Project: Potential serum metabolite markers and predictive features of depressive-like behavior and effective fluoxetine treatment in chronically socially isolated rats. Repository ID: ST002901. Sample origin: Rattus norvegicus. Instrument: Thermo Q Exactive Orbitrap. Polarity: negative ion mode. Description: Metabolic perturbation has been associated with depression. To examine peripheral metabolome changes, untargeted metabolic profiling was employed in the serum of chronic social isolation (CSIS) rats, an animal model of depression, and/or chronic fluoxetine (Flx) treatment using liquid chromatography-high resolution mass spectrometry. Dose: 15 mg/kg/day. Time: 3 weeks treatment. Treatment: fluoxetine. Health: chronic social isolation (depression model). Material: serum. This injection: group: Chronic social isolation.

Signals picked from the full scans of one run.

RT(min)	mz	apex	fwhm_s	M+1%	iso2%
1.41	215.0929	1.4e5	33	-	-
1.41	125.9301	1.4e5	26	-	-
1.41	199.0982	1.3e5	10	-	-
1.41	125.0984	8.9e4	17	-	-
1.41	235.0283	8.6e4	13	-	-
1.41	331.1913	7.1e4	13	-	-
1.41	353.2333	6.8e4	13	-	-
1.41	403.1891	3.8e4	13	-	-
1.47	202.9657	1.2e5	17	-	-
1.52	159.0672	4.1e5	19	-	-
1.52	121.0308	2.6e5	26	-	-
1.52	136.8642	9.5e4	39	-	-
1.52	84.9911	5.0e4	33	-	-
1.57	135.0311	4.9e5	13	-	-
1.57	212.0029	4.6e5	16	-	-
1.57	128.0365	3.1e5	16	-	-
1.57	156.0676	2.6e5	13	-	-
1.57	197.8086	2.1e5	23	-	-
1.57	162.9834	1.9e5	16	-	-
1.57	163.0410	1.7e5	33	-	-
1.63	120.9024	4.4e5	13	-	-
1.63	132.8690	3.2e5	39	-	-
1.63	160.8978	3.2e5	23	-	-
1.63	162.8949	2.7e5	23	-	-
1.63	195.8116	1.5e5	26	-	-
1.63	387.1012	1.4e5	16	-	-
1.63	162.8401	6.9e4	39	-	-
1.68	89.0019	4.2e5	29	-	-
1.68	126.9372	4.2e5	36	-	-
1.68	230.1036	3.3e5	10	-	-
1.68	142.0520	1.9e5	16	-	-
1.68	203.0933	1.3e5	19	-	-
1.68	136.8928	9.3e4	19	-	-
1.73	245.0490	4.8e5	13	-	-
1.73	225.0444	4.4e5	13	-	-
1.79	329.0699	3.6e5	10	-	-
1.79	316.1209	3.1e5	17	-	-
1.79	274.1117	2.4e5	10	-	-
1.79	221.0126	1.9e5	33	-	-
1.79	351.0543	1.9e5	19	-	-
1.79	75.0089	1.6e5	39	-	-
1.84	324.0005	4.3e5	33	-	-
1.84	243.9922	2.2e5	10	-	-
1.84	100.9345	2.1e5	32	-	-
1.84	188.9504	2.0e5	32	-	-
1.84	134.8663	1.6e5	39	-	-
1.84	216.0880	1.4e5	13	-	-
1.84	231.0683	1.2e5	32	-	-
1.84	115.9220	8.3e4	20	-	-
1.84	251.0958	7.4e4	10	-	-
1.84	309.1740	4.1e4	36	-	-
1.90	415.1796	2.3e5	20	-	-
1.90	188.0029	2.0e5	16	-	-
1.90	262.0753	1.7e5	10	-	-
1.90	138.0319	4.4e4	26	-	-
1.95	160.0414	3.1e5	10	-	-
1.95	353.0335	2.8e5	13	-	-
1.95	288.0916	2.2e5	13	-	-
1.95	429.1947	1.2e5	29	32	-
1.95	289.0384	6.8e4	13	-	-
1.95	381.0648	6.1e4	16	-	-
1.95	144.9245	4.1e4	20	-	-
1.95	244.0435	3.3e4	23	-	-
1.95	134.0007	2.0e4	85	-	-
2.01	231.0334	2.6e5	13	9	-
2.01	192.9817	1.9e5	13	-	-
2.01	116.9299	1.7e5	26	-	-
2.01	248.0962	1.4e5	13	-	-
2.01	177.0235	1.4e5	13	-	-
2.01	191.0028	1.3e5	13	-	-
2.01	373.1326	1.2e5	10	-	-
2.01	258.0442	1.2e5	13	-	-
2.01	117.0146	1.1e5	16	-	-
2.01	885.5501	8.9e4	46	47	-
2.01	80.9655	8.7e4	10	-	-
2.01	293.0157	8.2e4	13	-	-
2.01	276.0181	7.4e4	26	-	-
2.01	173.0826	7.1e4	33	-	-
2.01	89.0425	6.4e4	13	-	-
2.06	216.9450	4.1e5	13	-	-
2.06	257.0280	3.6e5	10	-	-
2.06	236.0964	3.4e5	13	-	-
2.06	73.0283	1.6e5	29	-	-
2.06	274.0388	1.5e5	13	-	-
2.06	172.9555	1.3e5	13	-	-
2.06	75.0339	1.1e5	13	-	-
2.06	361.1171	1.0e5	13	-	-
2.06	201.9976	7.3e4	23	-	-
2.06	278.9233	4.2e4	19	-	-
2.12	260.0597	7.5e4	10	-	-
2.12	857.5190	3.3e4	39	-	-
2.17	250.0721	4.6e5	13	12	-
2.17	653.3011	1.1e5	13	-	-
2.17	173.0271	9.5e4	13	-	-
2.17	320.1170	9.5e4	19	-	-
2.17	231.0877	5.8e4	10	-	-
2.17	158.0832	3.2e4	23	-	-
2.17	114.9376	2.5e4	20	-	-
2.22	91.0043	3.9e5	65	-	-
2.22	190.0365	3.3e5	10	-	-
2.22	162.0241	9.2e4	10	-	-
2.22	151.0411	8.5e4	56	-	-
2.22	158.9021	7.0e4	16	-	-
2.22	309.0073	6.4e4	13	-	-
2.22	187.0621	3.5e4	10	-	-
2.22	289.0023	2.6e4	10	-	-
2.22	191.0106	1.1e4	36	-	-
2.28	216.9816	2.3e5	13	-	-
2.28	287.8359	1.9e5	13	-	-
2.28	144.0313	1.1e5	13	-	-
2.28	248.0601	9.4e4	13	-	-
2.28	174.0779	6.9e4	10	-	-
2.28	138.9418	6.8e4	13	-	-
2.28	149.0254	4.2e4	16	-	-
2.28	155.9076	3.2e4	16	-	-
2.28	231.9923	3.1e4	13	-	-
2.28	199.8819	2.8e4	13	-	-
2.28	146.9672	2.8e4	20	-	-
2.28	159.8977	2.5e4	16	-	-
2.33	180.8797	3.1e5	29	-	-
2.33	279.0720	1.7e5	10	-	-
2.33	96.9610	1.4e5	13	-	-
2.33	258.0443	1.2e5	10	-	-
2.33	99.0461	9.6e4	10	-	-
2.33	229.8610	9.1e4	13	-	-
2.33	89.0428	5.1e4	20	-	-
2.33	249.0805	2.7e4	16	-	-
2.39	298.9784	5.4e5	10	-	-
2.39	317.0908	2.6e5	10	-	-
2.39	171.0131	2.6e5	13	-	-
2.39	290.1066	2.5e5	16	-	-
2.39	197.8086	1.6e5	33	-	-
2.39	89.0022	1.4e5	20	-	-
2.39	222.9921	9.3e4	13	-	-
2.39	89.0484	8.4e4	23	-	-
2.39	79.9566	8.1e4	16	-	-
2.39	190.0517	5.3e4	13	-	-
2.39	309.1374	4.8e4	20	-	-
2.39	292.1221	3.6e4	23	-	-
2.39	107.0515	3.3e4	16	-	-
2.39	105.9615	3.2e4	13	-	-
2.39	89.0406	2.5e4	69	-	-
2.39	248.0235	2.4e4	13	-	-
2.39	159.0125	2.1e4	20	-	-
2.39	164.8370	1.5e4	20	-	-
2.39	118.0605	1.3e4	33	-	-
2.44	217.0528	4.6e5	10	-	-
2.44	135.0464	3.7e5	13	-	-
2.44	238.9691	3.6e5	10	-	-
2.44	251.0595	3.2e5	13	-	-
2.44	311.0229	2.4e5	10	-	-
2.44	119.0515	1.5e5	13	-	-
2.44	229.1194	7.5e4	13	-	-
2.44	136.8928	7.5e4	27	-	-
2.44	218.0213	5.6e4	17	-	-
2.44	209.0671	4.9e4	13	-	-
2.44	216.0880	4.7e4	13	-	-
2.44	219.0140	3.5e4	17	-	-
2.44	79.9573	3.3e4	23	-	-
2.44	138.0316	2.4e4	17	-	-
2.44	230.0211	2.2e4	17	-	-
2.44	385.1505	1.5e4	36	-	-
2.44	126.0209	1.5e4	16	-	-
2.50	146.0470	4.5e5	10	-	-
2.50	134.8959	3.3e5	20	-	-
2.50	215.1043	2.1e5	13	-	-
2.50	108.0468	1.7e5	10	-	-
2.50	259.1297	1.5e5	13	-	-
2.50	169.0185	1.5e5	13	-	-
2.50	202.0727	1.3e5	13	-	-
2.50	116.0519	1.1e5	17	-	-
2.50	363.0755	1.1e5	13	-	-
2.50	190.9663	6.8e4	10	-	-
2.50	73.9707	5.4e4	69	-	-
2.50	249.0073	4.3e4	13	-	-
2.50	135.8959	3.1e4	27	-	-
2.55	253.0177	2.8e5	17	-	-
2.55	187.0426	1.9e5	33	-	-
2.55	102.0207	1.7e5	17	-	-
2.55	297.1453	1.1e5	13	-	-
2.55	148.9924	7.9e4	23	-	-
2.55	220.0653	7.7e4	17	-	-
2.55	74.0250	5.8e4	13	-	-
2.55	698.4493	5.7e4	10	-	-
2.55	98.0258	5.4e4	17	-	-
2.55	354.1379	5.4e4	17	-	-
2.55	262.0171	3.4e4	17	-	-
2.55	179.0393	3.2e4	20	-	-
2.55	157.0127	2.6e4	40	-	-
2.55	318.1381	1.8e4	13	-	-
2.61	218.0132	2.0e5	17	-	-
2.61	670.4177	1.6e5	17	42	-
2.61	210.0236	1.3e5	13	-	-
2.61	233.1033	1.1e5	27	-	-
2.61	356.1538	8.9e4	17	-	-
2.61	633.4370	6.9e4	13	-	-
2.61	218.0674	5.4e4	10	-	-
2.61	320.1532	2.5e4	17	-	-
2.61	115.0221	2.4e4	17	-	-
2.66	263.0439	5.3e5	13	-	-
